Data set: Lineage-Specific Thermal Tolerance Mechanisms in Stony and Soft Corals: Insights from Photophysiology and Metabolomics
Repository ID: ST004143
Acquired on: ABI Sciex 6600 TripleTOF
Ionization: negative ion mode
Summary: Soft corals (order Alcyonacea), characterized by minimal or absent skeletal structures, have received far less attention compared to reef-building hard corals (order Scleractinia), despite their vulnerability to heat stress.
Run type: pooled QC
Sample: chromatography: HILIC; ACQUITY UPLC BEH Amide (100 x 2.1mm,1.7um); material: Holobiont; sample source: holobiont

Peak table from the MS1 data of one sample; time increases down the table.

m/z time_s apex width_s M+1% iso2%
715.038 371 4.2e6 5 - -
757.901 371 3.8e6 6 49 -
606.971 371 3.7e6 5 - -
1015.890 371 3.5e6 4 - -
291.007 371 3.5e6 6 - -
1048.963 371 3.5e6 5 32 -
897.947 371 3.5e6 5 - -
876.941 371 3.4e6 4 - -
1090.972 371 3.3e6 5 35 -
681.460 371 3.3e6 5 124 -
945.869 371 3.3e6 3 - -
912.883 371 3.2e6 5 - -
1003.910 371 3.1e6 3 - -
729.976 371 3.1e6 5 44 -
998.851 371 3.1e6 6 - -
828.425 371 3.1e6 4 - -
888.922 371 3.0e6 5 77 -
1080.853 371 2.9e6 5 - -
1068.872 371 2.9e6 5 - -
791.982 371 2.9e6 5 - -
1072.923 371 2.8e6 5 57 -
816.445 371 2.7e6 4 51 -
962.909 371 2.7e6 5 74 -
701.456 371 2.6e6 4 - -
857.447 371 2.5e6 5 - -
804.464 371 2.5e6 4 - -
787.424 371 2.4e6 5 75 -
742.458 371 2.3e6 5 - -
970.924 371 2.3e6 3 - -
942.998 371 2.3e6 5 - -
938.947 371 2.2e6 3 - -
557.952 371 2.2e6 6 - -
957.850 371 2.2e6 6 - -
823.960 371 2.2e6 5 57 -
986.871 371 2.2e6 5 63 -
979.948 371 2.1e6 3 - -
628.478 371 2.1e6 4 49 -
910.428 371 2.1e6 4 69 -
869.427 371 2.0e6 5 131 -
370.011 371 2.0e6 6 - -
848.422 371 2.0e6 4 - -
648.474 371 1.9e6 5 - -
209.004 371 1.9e6 5 - -
73.000 371 1.9e6 5 - -
1023.907 371 1.8e6 5 - -
1109.875 371 1.8e6 3 - -
545.973 371 1.8e6 5 - -
795.439 371 1.8e6 5 - -
1022.812 371 1.8e6 6 - -
1097.892 371 1.7e6 5 - -
1047.867 371 1.7e6 6 - -
1039.853 371 1.7e6 6 - -
893.387 371 1.6e6 7 77 -
951.430 371 1.6e6 4 105 -
619.453 371 1.6e6 5 - -
766.420 371 1.6e6 5 - -
695.895 371 1.6e6 7 - -
354.016 371 1.6e6 7 - -
751.482 371 1.5e6 3 - -
932.879 371 1.5e6 7 - -
898.448 371 1.5e6 5 - -
725.420 371 1.4e6 5 - -
1018.848 371 1.4e6 5 - -
1004.411 371 1.4e6 3 - -
1130.965 371 1.4e6 3 - -
860.404 371 1.3e6 5 99 -
288.008 371 1.2e6 6 - -
82.112 371 1.1e6 5 - -
806.988 371 1.1e6 5 - -
1010.830 371 1.0e6 8 - -
992.432 371 1.0e6 5 98 -
770.384 371 9.8e5 5 - -
1069.375 371 9.1e5 4 - -
1128.778 371 8.7e5 7 - -
75.663 371 8.2e5 5 - -
557.978 371 7.6e5 7 - -
210.000 371 7.1e5 3 - -
598.955 372 1.3e7 7 19 -
692.939 372 6.8e6 6 28 -
741.956 372 6.2e6 5 - -
974.889 372 5.1e6 6 25 -
810.883 372 4.7e6 6 - -
329.988 372 4.3e6 8 25 -
777.897 372 3.9e6 6 - -
851.885 372 3.4e6 6 - -
610.935 372 3.4e6 6 - -
663.917 372 3.3e6 6 21 -
630.932 372 3.1e6 6 - -
830.880 372 3.0e6 6 - -
871.881 372 3.0e6 6 - -
716.899 372 2.8e6 7 - -
683.914 372 2.8e6 6 - -
693.440 372 2.7e6 5 70 -
736.896 372 2.6e6 7 - -
1138.894 372 2.4e6 5 - -
746.422 372 2.1e6 5 - -
881.408 372 2.0e6 5 - -
1044.913 372 2.0e6 4 - -
724.983 372 2.0e6 5 - -
247.985 372 1.9e6 9 - -
982.904 372 1.8e6 5 - -
842.860 372 1.8e6 7 - -
924.864 372 1.7e6 7 69 -
1035.886 372 1.7e6 5 - -
901.404 372 1.5e6 5 - -
599.457 372 1.5e6 7 - -
748.877 372 1.4e6 6 - -
822.864 372 1.4e6 8 - -
1096.886 372 1.4e6 6 - -
1100.849 372 1.3e6 3 - -
969.830 372 1.3e6 7 - -
452.014 372 1.3e6 5 - -
537.017 372 1.2e6 7 - -
832.983 372 1.2e6 4 - -
1092.834 372 1.2e6 6 - -
436.019 372 1.2e6 7 - -
347.020 372 1.2e6 7 - -
872.384 372 1.1e6 7 - -
1028.372 372 1.1e6 6 - -
1042.811 372 9.5e5 6 - -
908.863 372 9.5e5 5 - -
936.844 372 9.3e5 8 - -
1088.867 372 9.3e5 5 - -
534.016 372 8.6e5 5 - -
122.022 373 2.0e6 10 - -
672.435 373 1.3e6 7 - -
850.875 373 1.1e6 7 - -
475.975 373 6.9e5 7 - -
622.916 373 3.5e6 7 - -
310.935 373 1.1e6 4 - -
182.013 373 8.8e5 8 - -
286.974 374 6.8e6 10 - -
204.971 374 5.1e6 11 - -
270.942 374 1.4e6 10 - -
392.938 374 1.3e6 10 - -
100.986 374 8.9e5 7 - -
367.112 375 1.0e6 3 - -
236.114 377 2.3e6 4 - -
310.151 377 1.0e6 3 - -
99.020 377 8.8e6 9 - -
115.040 377 7.6e5 7 - -
128.968 378 1.2e6 116 - -
103.004 378 8.2e5 15 - -
486.250 379 8.9e5 3 - -
242.080 380 1.4e6 4 - -
126.971 381 3.3e6 120 - -
145.062 381 7.5e5 24 - -
146.046 382 1.1e7 5 6 -
267.072 382 3.2e6 3 - -
168.028 382 2.6e6 5 - -
128.035 382 2.2e6 6 - -
102.056 382 1.4e6 4 - -
172.063 382 7.2e5 39 - -
116.929 383 6.3e6 7 - -
250.031 383 1.7e6 5 12 -
332.034 383 7.1e5 5 - -
414.037 383 6.5e5 5 - -
241.012 384 6.6e5 3 - -
214.049 385 5.2e6 3 - -
101.024 385 8.7e5 31 - -
104.035 386 1.1e6 17 - -
144.067 386 8.8e5 21 - -
159.031 386 8.8e5 31 - -
129.019 386 7.7e5 27 - -
177.041 387 1.5e6 17 - -
99.020 387 9.2e6 8 - -
87.009 388 2.3e6 9 - -
239.077 389 1.5e7 5 9 2
161.046 389 6.0e6 7 7 -
278.981 389 1.6e6 7 - -
359.119 389 1.3e6 4 - -
486.250 389 1.2e6 5 - -
222.062 389 9.4e5 7 - -
215.033 389 6.8e5 7 - -
97.041 389 1.4e6 186 - -
106.005 389 6.9e5 119 - -
717.006 390 6.7e5 24 - -
341.109 391 2.5e6 3 11 -
401.130 391 1.4e6 3 - -
273.038 391 3.5e6 3 - -
635.003 392 8.9e5 23 - -
106.041 393 6.2e6 11 - -
99.020 393 9.1e6 4 - -
116.929 394 6.5e6 13 - -
149.995 396 6.4e6 119 - -
240.871 396 4.2e6 8 - -
238.870 396 2.8e6 8 - -
237.871 396 2.8e6 8 - -
234.872 396 2.3e6 8 - -
242.873 396 1.7e6 8 - -
236.870 396 1.5e6 9 - -
503.162 396 1.5e6 4 - -
162.893 396 8.9e5 7 - -
106.041 397 6.6e6 23 - -
239.871 397 1.5e6 9 - -
182.047 397 6.7e5 36 - -
122.036 397 1.7e6 16 - -
552.999 397 8.9e5 24 32 20
136.052 397 7.9e5 111 - -
171.068 397 6.7e5 126 - -
283.029 398 1.5e6 51 - -
110.000 398 7.6e5 111 - -
463.012 399 7.9e5 21 - -
99.020 399 9.4e6 6 - -
163.025 399 1.7e6 7 - -
381.009 399 7.3e5 21 - -
93.009 400 5.1e6 13 - -
447.035 401 1.3e6 21 27 -
299.006 401 1.0e6 21 - -
365.032 401 1.1e6 22 - -
172.958 402 3.8e6 30 - -
154.947 402 1.9e6 31 - -
749.236 403 1.2e6 3 38 -
272.883 404 1.8e6 16 - -
99.020 405 9.0e6 7 - -
117.929 405 1.7e6 7 - -
282.948 405 1.7e6 3 - -
192.911 405 1.2e6 8 - -
276.932 405 7.0e5 5 - -
424.960 405 6.9e5 3 - -
195.906 406 4.4e6 11 9 -
200.945 406 2.5e6 4 - -
196.904 406 1.3e6 9 - -
260.954 406 9.8e5 4 - -
114.934 406 8.1e5 8 - -
205.000 407 1.8e6 124 - -
118.005 407 1.4e6 118 - -
259.839 408 1.5e7 3 - -
336.859 408 6.7e6 3 - -
236.884 408 6.3e6 5 - -
456.810 408 5.5e6 3 - -
179.883 408 4.3e6 3 - -
434.813 408 3.3e6 3 - -
576.759 408 2.9e6 3 - -
195.927 408 2.8e6 4 - -
178.951 408 2.5e6 5 - -
450.791 408 2.3e6 3 - -
260.840 408 1.8e6 3 - -
218.905 408 1.8e6 3 - -
261.835 408 1.6e6 3 - -
109.004 408 1.3e6 122 - -
316.861 408 1.1e6 2 - -
696.704 408 1.1e6 3 - -
336.846 408 9.4e5 5 - -
257.845 408 8.0e5 3 - -
176.917 409 8.4e6 4 - -
79.030 409 5.5e6 2 5 -
314.864 409 4.7e6 3 - -
330.842 409 3.1e6 3 - -
115.051 409 2.6e6 76 - -
118.942 409 2.3e6 5 - -
79.957 409 2.2e6 5 - -
254.894 409 1.8e6 5 - -
360.805 409 1.8e6 2 - -
614.705 409 1.0e6 3 - -
734.650 409 7.9e5 3 - -
276.918 409 7.1e5 3 - -
178.913 409 6.9e5 4 - -
860.612 409 6.5e5 4 - -
99.020 409 9.3e6 7 - -
91.030 409 7.7e6 31 - -
358.841 409 6.3e6 3 - -
97.959 409 5.2e6 3 - -
380.823 409 3.8e6 4 - -
358.828 409 2.7e6 4 - -
124.052 409 2.2e6 65 - -
598.740 409 1.6e6 5 - -
374.806 409 1.2e6 5 - -
631.705 409 9.5e5 4 - -
751.654 409 9.3e5 3 - -
494.756 409 8.5e5 3 - -
691.678 409 7.6e5 3 - -
500.774 410 1.3e7 3 - -
762.651 410 4.0e6 3 - -
740.671 410 3.9e6 3 - -
718.690 410 3.5e6 2 - -
1002.548 410 2.9e6 3 - -
620.722 410 2.7e6 4 - -
784.630 410 2.3e6 4 - -
882.598 410 2.2e6 3 - -
1024.527 410 2.1e6 3 - -
770.633 410 1.8e6 2 - -
642.701 410 1.8e6 4 - -
980.565 410 1.3e6 3 - -
778.619 410 1.2e6 3 - -
901.573 410 1.1e6 3 - -
915.569 410 9.8e5 3 - -
926.560 410 9.7e5 6 - -
636.689 410 9.5e5 3 - -
923.555 410 8.6e5 3 - -
756.638 410 7.9e5 3 - -
710.657 410 7.8e5 3 - -
78.958 410 7.7e5 3 - -
800.601 410 6.5e5 3 - -
82.041 411 5.5e6 27 - -
522.757 411 5.1e6 4 - -
158.925 411 4.4e6 4 - -
904.578 411 1.8e6 3 - -
320.882 411 1.6e6 5 - -
773.639 411 1.4e6 3 - -
134.000 411 1.3e6 112 - -
893.589 411 1.2e6 4 - -
1046.507 411 1.2e6 3 - -
781.624 411 9.9e5 3 - -
653.688 411 9.0e5 3 - -
792.614 411 8.1e5 3 - -
852.584 411 7.8e5 3 - -
380.810 411 7.7e5 7 - -
639.689 411 7.6e5 3 - -
88.988 411 7.5e5 14 - -
260.874 411 1.1e7 5 - -
316.869 411 5.0e6 3 - -
298.859 411 3.8e6 3 - -
544.737 411 1.4e6 5 - -
376.836 411 9.3e5 3 - -
713.664 411 8.3e5 5 - -
806.611 411 7.8e5 3 - -
249.876 411 6.9e5 2 - -
159.938 411 6.6e5 4 - -
1068.490 411 6.5e5 3 - -
252.915 412 5.6e6 3 - -
223.976 412 2.3e6 3 - -
429.125 412 1.0e6 3 - -
402.806 412 8.6e5 4 - -
664.681 412 7.6e5 5 - -
282.856 413 3.3e6 9 - -
342.864 413 2.0e6 7 16 14
424.787 413 7.1e5 5 - -
566.708 413 6.8e5 4 - -
90.010 413 2.6e6 36 - -
240.871 413 1.9e6 5 - -
364.859 413 1.5e6 9 - -
238.871 413 1.4e6 7 - -
234.872 413 1.0e6 8 - -
242.873 413 7.4e5 7 - -
236.870 413 7.3e5 7 - -
239.871 413 7.3e5 5 - -
99.020 414 9.4e6 11 - -
237.871 414 1.2e6 7 - -
446.862 414 8.1e5 11 - -
116.929 415 1.2e7 14 - -
82.030 415 2.7e6 4 6 -
122.036 415 1.6e6 15 - -
424.867 415 1.2e6 11 20 -
225.099 415 1.2e6 5 - -
236.990 417 8.5e5 72 - -
93.009 417 4.8e6 4 - -
87.020 418 5.1e6 13 - -
333.059 418 2.7e6 3 13 -
98.025 419 2.0e6 19 - -
122.036 420 1.6e6 17 - -
106.041 421 6.2e6 7 - -
93.009 421 5.0e6 8 - -
415.146 422 6.4e6 4 16 -
89.015 422 2.0e6 69 - -
177.041 422 8.0e5 57 - -
79.030 424 4.8e6 43 - -
141.017 424 5.8e6 186 - -
116.929 426 9.6e6 4 - -
99.020 427 8.6e6 3 - -
91.030 427 6.9e6 3 - -
106.041 428 5.9e6 4 - -
116.929 430 8.8e6 3 - -
106.041 430 6.2e6 3 - -
93.009 430 4.9e6 3 - -
82.030 433 2.9e6 37 - -
115.051 433 2.4e6 15 - -
99.020 434 9.2e6 13 - -
106.041 434 6.3e6 10 - -
168.015 438 7.1e5 117 - -
93.009 439 4.9e6 7 - -
91.030 440 7.2e6 19 - -
122.036 440 1.5e6 11 - -
341.109 442 1.6e6 4 14 -
106.041 442 6.1e6 12 - -
85.006 444 7.7e5 5 - -
87.020 446 5.4e6 63 - -
122.036 446 1.5e6 7 - -
99.020 447 9.3e6 11 - -
115.051 447 2.4e6 16 - -
98.025 447 2.2e6 17 - -
82.041 449 5.1e6 9 - -
95.025 450 1.9e6 11 - -
381.009 450 7.0e5 94 - -
365.032 451 1.2e6 107 - -
91.030 452 6.8e6 5 - -
82.041 453 5.5e6 3 - -
82.030 453 2.5e6 3 - -
75.009 455 1.6e6 20 - -
122.036 455 1.5e6 11 - -
116.929 456 1.2e7 26 - -
299.006 456 1.1e6 119 - -
463.012 458 6.9e5 85 - -
82.041 460 5.2e6 15 - -
93.009 461 4.5e6 9 - -
110.036 461 4.5e6 214 - -
98.025 461 2.1e6 11 - -
99.020 462 9.2e6 11 - -
116.929 464 1.0e7 3 - -
91.030 464 6.9e6 3 - -
